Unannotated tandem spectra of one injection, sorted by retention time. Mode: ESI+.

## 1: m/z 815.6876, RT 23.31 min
strong (>30%): 184.0749
medium (5-30%): 185.0305 186.0760 797.8320

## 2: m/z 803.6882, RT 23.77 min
strong (>30%): 184.0721
medium (5-30%): 185.0355 784.7780 785.7915

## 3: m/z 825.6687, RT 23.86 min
strong (>30%): 641.6031 642.6062 765.5952 766.5973
medium (5-30%): 146.9817 640.5994 825.6740

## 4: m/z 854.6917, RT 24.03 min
strong (>30%): 184.0617
medium (5-30%): 185.0086 794.6885 795.6619

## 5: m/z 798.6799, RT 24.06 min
strong (>30%): 184.0731
medium (5-30%): 185.0768 264.2679
weak (<5%): 124.9995

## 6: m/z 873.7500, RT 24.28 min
strong (>30%): 635.4988 690.7497 814.7161 837.8085 838.8699 855.8499 856.7360
medium (5-30%): 483.4328 599.6144 634.5371 690.1021 701.4286 705.6161 722.0435 813.8323 815.7896 829.9547 839.8325 844.8798 854.1733 855.1367 864.6017

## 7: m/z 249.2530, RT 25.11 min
strong (>30%): 132.1335
medium (5-30%): 118.1350 231.1563

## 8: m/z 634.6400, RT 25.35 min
strong (>30%): 264.2682 265.2714
medium (5-30%): 252.2684 253.2718 266.2766 282.2788 283.2822 284.2847 368.3882 616.6367
weak (<5%): 634.6437

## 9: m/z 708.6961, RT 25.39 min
strong (>30%): 632.7844 650.7295 663.5488 690.6481 691.6144
medium (5-30%): 295.2809 311.2911 409.4753 411.3619 478.3231 506.5493 578.5382 634.9511 647.5431 648.4722 649.4496 651.5038 652.2462 662.5153 665.6880 672.7474 673.7009

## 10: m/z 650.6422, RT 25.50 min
strong (>30%): 300.2888 650.6493
medium (5-30%): 95.0846 109.1009 123.1170 184.0727 264.2690 282.2788 282.3142 283.3196 284.2958 310.3092 328.3200 538.2692 632.6310
weak (<5%): 177.1282 263.2578 265.2502 266.2834 283.2632 297.2777 368.3863

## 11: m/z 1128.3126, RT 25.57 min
strong (>30%): 149.0448 221.0838 225.0425 239.0939 281.0503 285.0087 299.0609 341.0172 355.0692 356.0701 359.0276
medium (5-30%): 147.0658 266.9993 282.0512 286.0085 300.0608 342.0191 344.9749 360.0300 400.9859 415.0347 429.0904

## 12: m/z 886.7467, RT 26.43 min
strong (>30%): 575.5929 577.6087 869.8632
medium (5-30%): 613.5378 851.8610 867.9990 869.1110
weak (<5%): 603.6146

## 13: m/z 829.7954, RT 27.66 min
strong (>30%): 523.4713 570.5456
medium (5-30%): 95.0851 225.2209 272.2960

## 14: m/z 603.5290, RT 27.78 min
strong (>30%): 603.5356
medium (5-30%): 247.2763 263.2513 264.2522 265.3006 266.2808 319.3156 320.3091 321.3139 339.3557 528.5431 529.5148 546.5669
weak (<5%): 135.1626 149.1833 163.2082 245.2763 246.2597 340.3253 510.5388 547.6328 584.5622

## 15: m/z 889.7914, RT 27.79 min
strong (>30%): 549.5821 551.4882 592.7136 601.5935 602.7690 603.9800 605.6917 607.6618 871.3666 872.0566 872.8743
medium (5-30%): 293.2170 327.3962 567.7077 569.1907 575.7321 595.6032 609.8680 615.7025 691.4926 729.4948 791.8239

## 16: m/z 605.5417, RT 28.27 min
strong (>30%): 266.2906 530.5815
medium (5-30%): 136.1679 137.1677 267.2941 319.3921 320.3448 321.3164 322.3257 339.3995 340.3569 341.3532 512.6109 531.5335 548.5934
weak (<5%): 249.3156 323.3251 342.3683

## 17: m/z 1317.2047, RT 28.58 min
strong (>30%): 1185.0377 1268.7363 1281.1301 1299.0551 1300.3433
medium (5-30%): 419.2350 650.2148 691.7219 1019.8842 1024.7850 1029.1443 1117.5103 1195.9752 1227.0613 1253.6412 1257.8220 1265.9740 1278.1373 1280.2224 1297.9462

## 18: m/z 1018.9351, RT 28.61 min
strong (>30%): 369.3392 370.3341 649.6753 650.6362
medium (5-30%): 493.4985 494.5239 565.5472 566.5410 647.6201 648.6482
weak (<5%): 730.7286

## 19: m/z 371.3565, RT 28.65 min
strong (>30%): 161.2043 162.1937 176.2171 190.2171 204.2276 216.2589 230.2361 234.2862 243.2569 244.2843 245.2677 258.2696 260.2953 274.3174 288.3352
medium (5-30%): 135.1548 136.1627 147.1588 148.1500 149.1632 189.2298 203.2518

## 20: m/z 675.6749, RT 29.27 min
strong (>30%): 305.2607 306.2589 307.2327
weak (<5%): 370.4082

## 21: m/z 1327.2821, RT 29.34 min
strong (>30%): 556.6458 675.8445 677.7679 1043.1228 1266.7075 1281.8867 1286.1075 1309.5862
medium (5-30%): 483.4370 786.7966 831.9667 952.1779 995.5698 1000.9773 1044.1320 1071.3613 1207.2592 1255.9164 1263.0651 1278.9755 1297.4639 1315.1781

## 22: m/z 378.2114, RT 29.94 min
strong (>30%): 141.0906 153.0159 184.9796 317.1383 318.2119 319.1676 360.1039 360.1956 360.2647

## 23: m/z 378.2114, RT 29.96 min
strong (>30%): 318.1561 360.2369 361.2140
medium (5-30%): 99.0755 111.0707 113.0876 115.0949 123.0620 155.0854 195.2068 199.2448 290.3616 292.9053 315.0607 319.1367 320.2003 332.3635 333.9793 336.2553 341.7928 343.0431 359.2834

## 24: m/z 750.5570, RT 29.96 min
strong (>30%): 173.8402 202.1716 237.1600 283.2630 321.7132 342.0995 402.9850 557.9328 563.4683 626.5820 689.5370 690.5408 732.7606 750.5672
medium (5-30%): 293.2167 366.8264 519.5334 647.1614 660.5889

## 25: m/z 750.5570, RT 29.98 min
strong (>30%): 689.6336 690.5573 692.4106 731.8422 732.6964
medium (5-30%): 466.4603 493.4557 523.4902 578.5211 593.4027 604.5240 618.4614 620.4934 626.7347 662.5714 664.8860 665.5270 675.9330 706.6202 714.4484 715.2359 733.6588

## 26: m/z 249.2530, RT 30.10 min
strong (>30%): 132.1258
medium (5-30%): 118.1194 231.1558

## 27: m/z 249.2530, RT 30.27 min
strong (>30%): 132.1484
medium (5-30%): 118.1273 231.1666

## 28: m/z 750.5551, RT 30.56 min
strong (>30%): 92.0318 102.0643 103.0858 122.0172 133.0868 149.9817 195.1473 255.2329 283.2616 292.1724 347.2258 602.8057 689.5439 690.5322 732.7584

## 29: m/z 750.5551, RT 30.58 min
strong (>30%): 690.6068 731.8164 732.7048 733.6069
medium (5-30%): 283.3353 479.6548 618.5752 620.4957 626.8558 665.2873 674.4192 676.5651 678.4973 687.5179 689.6811 691.7117 692.7530 704.4863 707.7209 714.8205 715.5928 720.2383

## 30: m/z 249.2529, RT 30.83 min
strong (>30%): 118.1263 132.1364
medium (5-30%): 231.1853

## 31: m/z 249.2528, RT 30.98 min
strong (>30%): 132.1350
medium (5-30%): 118.1397 231.1642

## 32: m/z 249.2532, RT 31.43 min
strong (>30%): 132.1730
medium (5-30%): 118.1548 231.1347

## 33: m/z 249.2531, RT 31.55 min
strong (>30%): 132.1228
medium (5-30%): 118.1178 231.1871

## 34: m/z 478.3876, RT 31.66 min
strong (>30%): 460.3908 461.3055 478.3919
medium (5-30%): 157.1380 305.0451 337.3420 365.2430 377.3762 391.2191 393.2803 404.2734 417.4560 418.1954 419.2089 420.2588 421.1546 434.3446 435.1770 437.2408 442.2981 443.2829 459.4934

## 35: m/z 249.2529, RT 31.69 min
strong (>30%): 118.1346 132.1178
medium (5-30%): 231.1283

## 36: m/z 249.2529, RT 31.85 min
strong (>30%): 118.1326 132.1276
medium (5-30%): 231.1734

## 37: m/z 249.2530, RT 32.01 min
strong (>30%): 118.1353 132.1313
medium (5-30%): 231.1450

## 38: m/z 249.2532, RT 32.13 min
strong (>30%): 132.0922
medium (5-30%): 118.0968 231.1668

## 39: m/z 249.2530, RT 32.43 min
strong (>30%): 118.0874 132.1254
medium (5-30%): 231.1414

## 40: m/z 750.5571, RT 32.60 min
strong (>30%): 130.1210 201.9800 283.2601 338.9013 441.1127 443.6695 514.6148 528.0505 530.4966 542.9578 689.5344 690.5371 704.1561 732.7576
medium (5-30%): 275.1570 297.2383 326.8577

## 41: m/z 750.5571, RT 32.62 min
strong (>30%): 690.5721 692.3267 732.7068
medium (5-30%): 283.2862 506.4007 551.6339 577.9076 619.5781 620.5250 649.5462 662.5474 664.8393 665.5024 674.4244 687.3592 689.6813 704.4093 706.6869 714.6716 715.4789 731.7354 733.4918

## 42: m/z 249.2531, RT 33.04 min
strong (>30%): 118.1554 132.1615
medium (5-30%): 231.2021

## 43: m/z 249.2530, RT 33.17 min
strong (>30%): 132.1445
medium (5-30%): 118.1301 231.1200

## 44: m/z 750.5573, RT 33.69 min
strong (>30%): 120.8588 123.8777 165.8522 213.7889 251.0915 283.2639 541.7167 604.4368 682.3877 689.5303 732.7676 750.5471
medium (5-30%): 94.9489 232.8862 286.2104

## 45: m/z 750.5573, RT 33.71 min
strong (>30%): 732.6734
medium (5-30%): 493.4740 494.4832 522.5516 616.5345 619.4994 620.4657 663.5823 665.2573 675.8466 689.7853 690.7511 691.6585 692.3973 693.6389 697.3855 704.5109 706.8673 714.5140 715.5529 731.7902 733.5456

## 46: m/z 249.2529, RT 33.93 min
strong (>30%): 118.1173 132.1313
medium (5-30%): 231.1634

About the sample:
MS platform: LTQ Velos ETD
Run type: pooled QC
Method: LC-MS/MS lipidomics positive mode
Dataset: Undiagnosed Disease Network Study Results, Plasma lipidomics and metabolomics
